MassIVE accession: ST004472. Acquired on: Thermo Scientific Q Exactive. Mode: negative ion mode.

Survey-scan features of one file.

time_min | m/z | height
14.21 | 160.993 | 7.9e4
14.21 | 335.138 | 7.5e4
14.21 | 214.905 | 6.9e4
14.21 | 214.955 | 6.8e4
14.21 | 328.890 | 6.8e4
14.21 | 298.880 | 6.7e4
14.21 | 450.122 | 6.5e4
14.21 | 590.813 | 6.1e4
14.21 | 258.945 | 5.8e4
14.21 | 97.977 | 5.7e4
14.21 | 510.143 | 5.3e4
14.21 | 95.986 | 5.2e4
14.21 | 376.928 | 4.5e4
14.24 | 352.146 | 1.8e5
14.24 | 174.934 | 1.4e5
14.24 | 280.043 | 9.3e4
14.24 | 416.145 | 8.6e4
14.24 | 472.207 | 8.0e4
14.24 | 114.975 | 5.8e4
14.24 | 230.913 | 5.7e4
14.26 | 121.014 | 4.3e4
14.28 | 508.218 | 5.1e4
14.28 | 192.018 | 4.3e4
14.31 | 252.039 | 5.3e4
14.31 | 123.858 | 5.0e4
14.33 | 137.035 | 8.3e4
14.33 | 159.053 | 5.3e4
14.33 | 123.858 | 4.4e4
14.35 | 136.891 | 3.3e5
14.35 | 219.002 | 6.9e4
14.35 | 132.900 | 6.1e4
14.38 | 160.949 | 2.4e5
14.38 | 120.012 | 1.1e5
14.38 | 154.001 | 6.4e4
14.38 | 121.014 | 5.0e4
14.40 | 77.015 | 1.2e5
14.40 | 135.895 | 1.1e5
14.40 | 155.059 | 6.3e4
14.43 | 93.046 | 1.9e5
14.43 | 110.072 | 9.8e4
14.45 | 255.013 | 7.3e4
14.45 | 86.025 | 6.1e4
14.45 | 114.975 | 5.8e4
14.45 | 95.010 | 5.1e4
14.47 | 76.970 | 2.2e5
14.47 | 270.003 | 2.0e5
14.47 | 77.015 | 1.2e5
14.47 | 271.998 | 8.3e4
14.50 | 141.071 | 1.5e5
14.50 | 96.969 | 1.3e5
14.50 | 162.939 | 1.1e5
14.50 | 236.918 | 9.3e4
14.50 | 96.977 | 8.9e4
14.50 | 220.887 | 8.1e4
14.50 | 318.864 | 5.3e4
14.52 | 365.051 | 1.5e5
14.52 | 189.013 | 1.3e5
14.52 | 278.929 | 1.1e5
14.52 | 239.039 | 1.0e5
14.52 | 248.072 | 4.8e4
14.54 | 157.053 | 2.5e5
14.54 | 286.916 | 9.6e4
14.54 | 144.975 | 9.2e4
14.54 | 358.975 | 4.5e4
14.57 | 196.983 | 2.5e5
14.57 | 220.944 | 1.7e5
14.57 | 302.947 | 1.1e5
14.57 | 136.991 | 1.0e5
14.57 | 162.960 | 8.8e4
14.57 | 368.919 | 7.8e4
14.57 | 132.868 | 6.1e4
14.57 | 134.973 | 5.7e4
14.57 | 336.971 | 5.7e4
14.57 | 106.041 | 4.9e4
14.57 | 360.932 | 4.5e4
14.59 | 262.955 | 4.4e5
14.59 | 195.905 | 2.2e5
14.59 | 156.001 | 2.1e5
14.59 | 95.980 | 1.7e5
14.59 | 101.981 | 1.6e5
14.59 | 100.985 | 1.6e5
14.59 | 159.939 | 1.4e5
14.59 | 256.995 | 8.7e4
14.59 | 156.944 | 8.3e4
14.59 | 293.999 | 7.2e4
14.59 | 197.993 | 4.5e4
14.61 | 344.958 | 3.0e5
14.61 | 426.961 | 2.8e5
14.61 | 232.979 | 2.4e5
14.61 | 258.986 | 1.7e5
14.61 | 270.942 | 1.6e5
14.61 | 235.181 | 1.3e5
14.61 | 173.957 | 1.1e5
14.61 | 178.983 | 1.0e5
14.61 | 257.015 | 9.9e4
14.61 | 384.950 | 9.6e4
14.61 | 151.040 | 9.4e4
14.61 | 128.045 | 8.5e4
14.61 | 300.991 | 6.7e4
14.61 | 140.991 | 6.3e4
14.61 | 392.937 | 5.9e4
14.64 | 115.040 | 4.6e5
14.64 | 442.992 | 3.8e5
14.64 | 343.001 | 3.2e5
14.64 | 508.963 | 2.3e5
14.64 | 352.945 | 2.2e5
14.64 | 434.948 | 2.1e5
14.64 | 227.004 | 1.4e5
14.64 | 82.003 | 1.2e5
14.64 | 606.941 | 7.1e4
14.64 | 712.963 | 6.9e4
14.64 | 156.028 | 6.8e4
14.64 | 382.994 | 6.8e4
14.66 | 304.855 | 4.4e5
14.66 | 299.006 | 3.7e5
14.66 | 166.983 | 3.1e5
14.66 | 197.048 | 2.8e5
14.66 | 352.212 | 2.0e5
14.66 | 224.999 | 1.7e5
14.66 | 350.044 | 1.2e5
14.66 | 117.001 | 1.2e5
14.66 | 494.969 | 1.0e5
14.66 | 548.956 | 8.7e4
14.66 | 681.459 | 8.4e4
14.66 | 219.175 | 8.4e4
14.66 | 568.985 | 8.2e4
14.66 | 352.005 | 7.2e4
14.68 | 236.065 | 4.5e5
14.68 | 180.037 | 4.3e5
14.68 | 590.967 | 3.0e5
14.68 | 524.995 | 2.3e5
14.68 | 516.951 | 2.2e5
14.68 | 318.068 | 1.7e5
14.68 | 265.074 | 1.7e5
14.68 | 137.027 | 1.7e5
14.68 | 268.041 | 1.7e5
14.68 | 225.994 | 1.5e5
14.68 | 263.148 | 1.3e5
14.68 | 267.090 | 1.1e5
14.68 | 400.071 | 1.1e5
14.68 | 432.047 | 1.0e5
14.71 | 598.954 | 3.5e5
14.71 | 201.020 | 3.0e5
14.71 | 606.970 | 2.1e5
14.71 | 672.969 | 2.0e5
14.71 | 639.955 | 1.6e5
14.71 | 183.013 | 1.5e5
14.71 | 836.975 | 1.5e5
14.71 | 313.171 | 1.3e5
14.71 | 546.473 | 1.2e5
14.71 | 720.949 | 1.2e5
14.71 | 340.989 | 1.2e5
14.71 | 364.060 | 1.1e5
14.71 | 198.074 | 1.1e5
14.71 | 282.057 | 1.0e5
14.71 | 98.975 | 9.8e4
14.71 | 422.053 | 5.2e4
14.73 | 364.978 | 1.3e5
14.73 | 143.071 | 1.0e5
14.73 | 505.472 | 6.9e4
14.73 | 101.010 | 6.1e4
14.75 | 576.972 | 1.8e5
14.75 | 412.991 | 1.7e5
14.75 | 212.090 | 1.5e5
14.75 | 633.978 | 1.5e5
14.75 | 664.982 | 1.5e5
14.75 | 524.967 | 6.3e4
14.78 | 468.702 | 4.8e5
14.78 | 658.975 | 4.7e5
14.78 | 545.972 | 4.1e5
14.78 | 860.994 | 4.0e5
14.78 | 822.981 | 3.3e5
14.78 | 280.978 | 3.3e5
14.78 | 792.482 | 3.3e5
14.78 | 362.981 | 3.1e5
14.78 | 512.986 | 3.1e5
14.78 | 885.963 | 2.9e5
14.78 | 504.970 | 2.8e5
14.78 | 628.476 | 2.7e5
14.78 | 802.952 | 2.2e5
14.78 | 375.178 | 2.0e5
14.78 | 884.955 | 1.9e5
14.78 | 688.973 | 1.9e5
14.78 | 425.004 | 1.8e5
14.78 | 344.810 | 1.7e5
14.78 | 507.006 | 1.6e5
14.78 | 763.462 | 1.6e5
14.78 | 705.984 | 1.6e5
14.78 | 258.047 | 1.5e5
14.78 | 545.014 | 1.4e5
14.78 | 457.181 | 8.0e4
14.78 | 627.018 | 7.9e4
14.80 | 141.041 | 4.2e5
14.80 | 635.991 | 3.6e5
14.80 | 740.978 | 3.5e5
14.80 | 731.012 | 3.0e5
14.80 | 721.959 | 2.9e5
14.80 | 157.011 | 2.7e5
14.80 | 717.017 | 2.6e5
14.80 | 803.961 | 2.5e5
14.80 | 754.973 | 2.3e5
14.80 | 647.971 | 2.1e5
14.80 | 676.992 | 1.9e5
14.80 | 140.982 | 1.9e5
14.80 | 307.998 | 1.5e5
14.80 | 198.975 | 1.5e5
14.80 | 283.028 | 1.5e5
14.80 | 331.000 | 7.0e4
14.80 | 648.473 | 6.2e4
14.80 | 427.299 | 6.1e4
14.82 | 82.003 | 2.5e5
14.82 | 554.489 | 2.0e5
14.82 | 140.981 | 1.9e5
14.82 | 292.011 | 1.5e5
14.82 | 97.026 | 8.1e4
14.85 | 594.989 | 4.7e5
14.85 | 429.022 | 2.7e5
14.85 | 82.003 | 2.4e5
14.85 | 967.966 | 2.1e5
14.85 | 463.012 | 1.9e5
14.85 | 636.492 | 7.9e4
14.85 | 511.016 | 7.3e4
14.85 | 593.018 | 5.4e4
14.87 | 118.969 | 4.0e5
14.87 | 94.980 | 3.5e5
14.87 | 904.983 | 2.7e5
14.87 | 729.974 | 2.1e5
14.87 | 845.966 | 2.1e5
14.87 | 390.000 | 2.0e5
14.87 | 345.220 | 1.8e5
14.87 | 710.981 | 1.6e5
14.87 | 470.358 | 7.4e4
14.89 | 534.994 | 2.4e5
14.89 | 874.985 | 1.9e5
14.89 | 319.038 | 1.6e5
14.91 | 592.027 | 3.9e5
14.91 | 744.513 | 2.3e5
14.91 | 526.987 | 1.7e5
14.91 | 942.997 | 9.1e4
14.91 | 87.045 | 8.1e4
14.91 | 662.999 | 8.0e4
14.94 | 985.508 | 4.5e5
14.94 | 751.480 | 4.3e5
14.94 | 933.027 | 4.2e5
14.94 | 914.984 | 3.8e5
14.94 | 347.019 | 3.8e5
14.94 | 945.008 | 3.3e5
14.94 | 141.047 | 2.7e5
14.94 | 381.009 | 2.5e5
14.94 | 82.003 | 2.0e5
14.94 | 292.003 | 1.9e5
14.94 | 621.997 | 1.8e5
14.94 | 226.027 | 1.8e5
14.94 | 223.056 | 8.4e4
14.94 | 728.523 | 8.3e4
14.94 | 422.992 | 8.2e4
14.94 | 895.017 | 7.8e4
14.96 | 873.984 | 4.6e5
14.96 | 471.008 | 2.6e5
14.96 | 209.999 | 2.2e5
14.96 | 203.032 | 2.0e5
14.98 | 673.027 | 3.3e5
14.98 | 305.855 | 2.9e5
14.98 | 755.992 | 2.5e5
14.98 | 927.968 | 2.4e5
14.98 | 305.083 | 2.0e5
14.98 | 444.984 | 2.0e5
14.98 | 886.465 | 6.9e4
15.01 | 124.001 | 4.3e5
15.01 | 897.496 | 3.9e5
15.01 | 155.032 | 2.5e5
15.01 | 714.427 | 2.4e5
15.01 | 915.486 | 2.2e5
15.01 | 915.987 | 1.1e5
15.01 | 104.035 | 8.1e4
15.03 | 703.011 | 4.5e5
15.03 | 554.039 | 4.3e5
15.03 | 963.051 | 3.2e5
15.03 | 619.019 | 2.7e5
15.03 | 140.009 | 2.2e5
15.03 | 691.185 | 2.1e5
15.03 | 996.986 | 2.1e5
15.03 | 701.022 | 2.0e5
15.03 | 563.514 | 2.0e5
15.03 | 456.008 | 1.8e5
15.03 | 621.509 | 7.2e4
15.04 | 140.992 | 4.8e5
15.04 | 826.014 | 4.4e5
15.04 | 744.012 | 4.3e5
15.04 | 537.016 | 4.1e5
15.04 | 955.986 | 3.2e5
15.04 | 374.005 | 2.7e5
15.04 | 837.995 | 2.7e5
15.04 | 715.647 | 2.2e5
15.04 | 131.090 | 9.6e4
15.04 | 115.076 | 8.0e4
15.05 | 472.036 | 4.4e5
15.05 | 633.537 | 4.3e5
15.05 | 669.980 | 2.3e5
15.05 | 636.018 | 2.0e5
15.05 | 833.984 | 1.8e5
15.05 | 224.129 | 1.7e5
15.05 | 95.025 | 7.7e4
15.06 | 921.046 | 4.1e5
15.06 | 839.045 | 4.0e5
15.06 | 874.485 | 2.9e5
15.06 | 304.962 | 1.9e5
15.06 | 118.041 | 1.7e5
15.06 | 469.707 | 1.0e5
15.07 | 833.483 | 3.7e5
15.07 | 863.005 | 3.5e5
15.07 | 785.014 | 3.3e5
15.07 | 718.046 | 3.0e5
15.07 | 306.196 | 2.4e5
15.07 | 511.025 | 1.9e5
15.07 | 892.527 | 1.7e5
15.07 | 608.990 | 8.2e4
15.08 | 949.020 | 2.0e5
15.08 | 769.524 | 1.8e5
15.08 | 135.045 | 1.0e5
15.09 | 158.939 | 2.8e5
15.09 | 810.524 | 2.3e5
15.09 | 908.519 | 2.1e5
15.09 | 504.995 | 2.0e5
15.09 | 171.139 | 9.3e4
15.09 | 85.595 | 8.2e4
15.09 | 183.013 | 7.9e4
15.09 | 72.072 | 6.7e4
15.09 | 223.068 | 6.6e4
15.09 | 909.017 | 6.3e4
15.10 | 658.975 | 3.2e5
15.10 | 222.982 | 1.6e5
15.11 | 698.999 | 4.3e5
15.11 | 662.009 | 4.0e5
15.11 | 619.019 | 2.8e5
15.11 | 867.016 | 2.8e5
15.11 | 703.512 | 2.3e5
15.11 | 456.017 | 8.9e4
15.11 | 927.968 | 7.2e4
15.12 | 974.028 | 3.2e5
15.12 | 885.963 | 1.7e5
15.12 | 387.112 | 1.6e5
15.13 | 550.624 | 4.9e5
15.13 | 141.966 | 4.8e5
15.13 | 633.545 | 3.8e5
15.13 | 140.985 | 2.7e5
15.13 | 632.533 | 2.6e5
15.13 | 305.857 | 2.0e5
15.13 | 996.988 | 2.0e5
15.13 | 374.013 | 1.9e5
15.14 | 783.024 | 9.3e4
15.14 | 882.051 | 8.5e4
15.14 | 141.058 | 8.1e4
15.14 | 255.233 | 7.5e4
15.15 | 673.027 | 3.8e5
15.15 | 674.538 | 3.4e5
15.15 | 412.991 | 9.5e4
15.15 | 140.857 | 7.1e4
15.16 | 340.989 | 9.4e4
15.16 | 577.547 | 9.3e4
15.16 | 551.622 | 8.3e4
15.17 | 945.008 | 1.9e5
15.17 | 800.048 | 1.9e5
15.17 | 456.009 | 1.6e5
15.17 | 605.016 | 9.6e4
15.17 | 212.090 | 7.7e4
15.18 | 757.042 | 4.5e5
15.18 | 826.015 | 4.5e5
15.18 | 632.527 | 4.0e5
15.18 | 728.522 | 1.3e5
15.18 | 646.518 | 9.3e4
15.18 | 92.034 | 5.3e4
15.19 | 955.986 | 4.5e5
15.19 | 636.043 | 3.1e5
15.19 | 714.432 | 2.2e5
15.19 | 387.787 | 1.9e5
15.19 | 470.356 | 8.7e4
15.20 | 141.040 | 4.4e5
15.20 | 621.007 | 2.4e5
15.20 | 157.011 | 2.2e5
15.20 | 826.516 | 2.1e5
15.20 | 563.513 | 2.0e5
15.20 | 662.998 | 1.8e5
15.20 | 80.925 | 6.3e4
15.21 | 785.516 | 2.0e5
15.21 | 920.498 | 1.7e5
15.21 | 87.045 | 1.0e5
15.21 | 704.013 | 7.6e4
15.22 | 687.019 | 4.6e5
15.22 | 908.017 | 2.4e5
15.22 | 863.007 | 2.1e5
15.22 | 662.510 | 1.8e5
15.22 | 586.999 | 1.7e5
15.22 | 674.980 | 1.5e5
15.22 | 386.939 | 1.3e5
15.22 | 93.476 | 4.9e4
15.23 | 792.483 | 3.1e5
15.23 | 305.080 | 9.6e4
15.23 | 649.009 | 4.5e5
15.23 | 731.012 | 3.7e5
